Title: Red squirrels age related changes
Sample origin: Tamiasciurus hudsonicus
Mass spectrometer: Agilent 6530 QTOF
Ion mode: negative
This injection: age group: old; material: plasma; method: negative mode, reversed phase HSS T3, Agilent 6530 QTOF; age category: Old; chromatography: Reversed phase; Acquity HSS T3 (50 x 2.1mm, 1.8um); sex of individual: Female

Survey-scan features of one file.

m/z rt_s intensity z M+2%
818.556 1417 3.2e4 - -
683.467 1419 1.4e4 1 45
693.495 1419 3.0e4 1 -
719.533 1420 9.8e3 1 19
311.296 1420 1.3e4 1 -
745.552 1425 2.4e4 1 13
844.573 1427 1.6e5 1 -
912.560 1427 1.8e4 1 -
834.544 1427 1.7e4 - -
760.558 1429 1.1e4 1 16
820.571 1430 1.4e4 1 26
733.551 1432 4.2e4 1 11
130.944 1434 4.2e4 1 -
100.934 1434 3.2e4 - -
446.377 1434 1.2e4 1 8
293.179 1435 1.9e4 1 7
325.184 1435 1.2e4 1 8
581.366 1435 5.4e5 1 40
305.180 1436 1.3e5 1 6
591.394 1436 6.8e4 1 12
847.590 1436 1.1e4 - -
870.586 1436 9.7e3 1 -
774.531 1437 1.3e4 1 26
744.563 1437 3.4e4 1 -
217.952 1437 1.6e4 1 7
734.535 1438 1.6e4 1 41
846.587 1442 3.2e4 1 17
788.975 1442 9.8e3 1 3
747.567 1446 3.1e5 1 11
737.537 1446 2.6e4 1 42
815.553 1447 2.2e4 1 16
600.521 1449 2.3e4 1 10
590.492 1449 1.0e4 1 44
850.561 1450 2.1e4 1 16
788.546 1451 2.2e4 1 -
339.327 1452 1.7e4 1 3
826.563 1453 1.5e5 1 13
800.546 1453 2.6e4 1 14
816.534 1453 1.3e4 1 45
894.549 1453 1.5e4 1 -
773.582 1454 1.8e4 1 14
776.546 1457 3.6e4 1 14
749.582 1459 4.4e4 1 12
850.561 1461 2.2e4 1 -
217.952 1461 1.4e4 1 8
761.581 1462 2.1e4 1 14
894.549 1463 1.6e4 1 17
816.534 1464 1.5e4 1 44
826.562 1464 1.8e5 1 14
738.508 1466 4.7e4 1 16
802.563 1467 5.1e5 1 12
714.510 1468 1.5e5 1 11
582.512 1469 1.2e5 1 8
792.532 1469 2.4e4 1 42
572.482 1469 1.1e4 1 39
870.548 1471 1.6e4 1 14
217.952 1472 1.1e4 1 6
852.578 1473 5.5e4 1 17
790.562 1473 1.3e4 1 -
764.525 1474 3.4e4 1 15
828.579 1476 2.9e5 1 14
896.565 1478 1.4e4 1 17
687.544 1479 2.4e4 1 12
740.526 1480 2.2e5 1 14
775.598 1480 1.3e5 1 14
679.517 1480 2.1e4 1 21
608.527 1480 2.0e4 1 12
504.272 1480 1.8e4 1 -
774.563 1480 1.7e4 - -
507.274 1480 1.4e4 1 -
771.567 1480 1.2e4 1 -
519.293 1480 1.1e4 1 -
798.583 1480 1.1e4 1 35
542.289 1480 9.8e3 - -
746.517 1480 9.7e3 1 -
818.551 1481 2.3e4 1 44
989.730 1481 2.1e4 1 -
766.547 1481 1.7e4 1 -
987.713 1481 1.6e4 1 -
116.928 1481 1.4e4 - -
797.557 1481 1.4e4 - -
773.547 1481 1.3e4 - -
112.986 1481 1.2e5 1 1
465.306 1482 9.6e4 1 9
885.553 1482 9.4e4 1 -
861.553 1482 5.6e4 1 -
764.527 1482 4.0e4 - -
485.274 1482 2.9e4 1 16
852.580 1482 2.2e4 1 -
571.291 1482 1.5e4 1 9
810.565 1482 1.3e4 1 35
833.529 1482 1.2e4 - -
863.579 1482 1.1e4 1 -
857.527 1482 1.0e4 1 -
985.701 1482 1.6e4 1 -
977.690 1482 1.2e4 1 -
325.185 1482 1.2e4 - -
979.704 1482 1.1e4 1 52
722.515 1483 5.7e4 1 16
518.290 1483 4.1e4 - -
144.923 1483 2.3e4 1 -
768.553 1483 1.9e4 1 -
584.528 1483 1.3e5 1 8
574.498 1483 4.9e4 1 37
840.579 1483 1.4e4 1 40
130.944 1484 5.0e4 1 -
100.933 1484 4.6e4 1 -
514.277 1484 4.4e4 1 13
778.562 1484 8.1e4 1 15
628.553 1485 3.7e4 1 11
846.552 1485 1.0e4 1 -
816.577 1487 7.7e4 1 -
884.563 1487 1.0e4 - -
854.592 1489 2.8e4 1 18
596.526 1489 1.0e4 1 9
795.549 1492 1.6e4 - -
748.529 1492 1.5e4 1 19
796.547 1492 1.4e4 1 16
804.579 1493 4.7e5 1 12
716.525 1495 1.3e5 1 10
794.548 1495 2.6e4 - -
700.529 1495 1.5e4 1 12
367.358 1495 2.1e4 1 4
724.529 1495 9.7e3 1 21
872.564 1498 1.8e4 1 16
217.952 1499 1.1e4 1 -
898.580 1502 1.2e4 1 17
854.594 1505 1.3e5 1 14
672.580 1506 1.4e4 1 10
766.542 1507 1.1e5 1 12
830.595 1508 3.8e5 1 14
742.542 1510 3.6e5 1 12
820.566 1511 2.2e4 1 47
610.543 1512 5.8e4 1 9
600.513 1512 1.1e4 1 42
898.580 1513 1.6e4 1 17
173.928 1517 1.0e4 - -
818.593 1517 4.2e4 1 -
217.952 1519 1.3e4 1 -
790.597 1524 2.6e4 1 15
173.927 1525 9.6e3 - -
856.608 1526 7.0e4 1 18
803.628 1526 3.1e4 1 15
924.595 1527 1.1e4 1 -
806.593 1532 3.9e4 1 13
656.585 1535 3.1e4 1 11
646.556 1535 2.4e4 1 43
742.531 1535 1.6e4 1 20
844.608 1536 1.9e4 1 -
900.595 1541 1.7e4 1 -
173.929 1542 1.1e4 - -
752.561 1543 2.9e4 1 14
832.610 1544 2.5e5 1 13
822.579 1544 2.4e4 1 44
744.556 1544 6.6e4 1 12
816.613 1545 1.1e4 1 16
728.561 1545 9.2e4 1 11
855.660 1550 1.2e4 1 17
858.623 1560 3.2e4 1 17
756.546 1567 1.3e4 1 20
638.573 1571 1.6e4 1 12
628.545 1572 2.8e4 1 41
724.519 1572 2.3e4 1 20
653.492 1572 1.3e4 1 45
831.660 1590 3.6e4 1 16
899.647 1590 1.1e4 1 19
857.676 1598 5.0e4 1 15
925.664 1598 1.3e4 1 20
847.647 1598 9.6e3 1 46
674.587 1603 2.7e4 1 42
770.562 1604 6.1e4 1 19
684.615 1604 1.5e4 1 13
796.578 1615 2.5e4 1 23
700.602 1615 1.1e4 1 44
655.508 1626 1.4e4 1 43
845.676 1630 1.2e4 - -
729.384 1635 1.0e4 1 12
599.320 1640 1.7e4 - -
784.577 1648 2.6e4 1 22
688.601 1648 1.0e4 1 42
656.576 1655 4.0e4 1 38
752.551 1655 3.9e4 1 20
666.605 1655 1.9e4 1 11
473.284 1659 1.6e5 1 -
778.566 1667 2.5e4 1 21
682.592 1667 2.0e4 1 44
859.690 1678 1.9e4 1 17
799.596 1700 1.8e4 1 -
798.593 1701 3.0e4 - -
702.618 1701 1.4e4 1 41
670.592 1710 2.9e4 1 42
766.566 1710 2.7e4 1 21
680.620 1710 1.1e4 1 14
684.608 1774 6.2e4 1 39
780.583 1774 4.7e4 1 20
694.636 1775 2.2e4 1 13
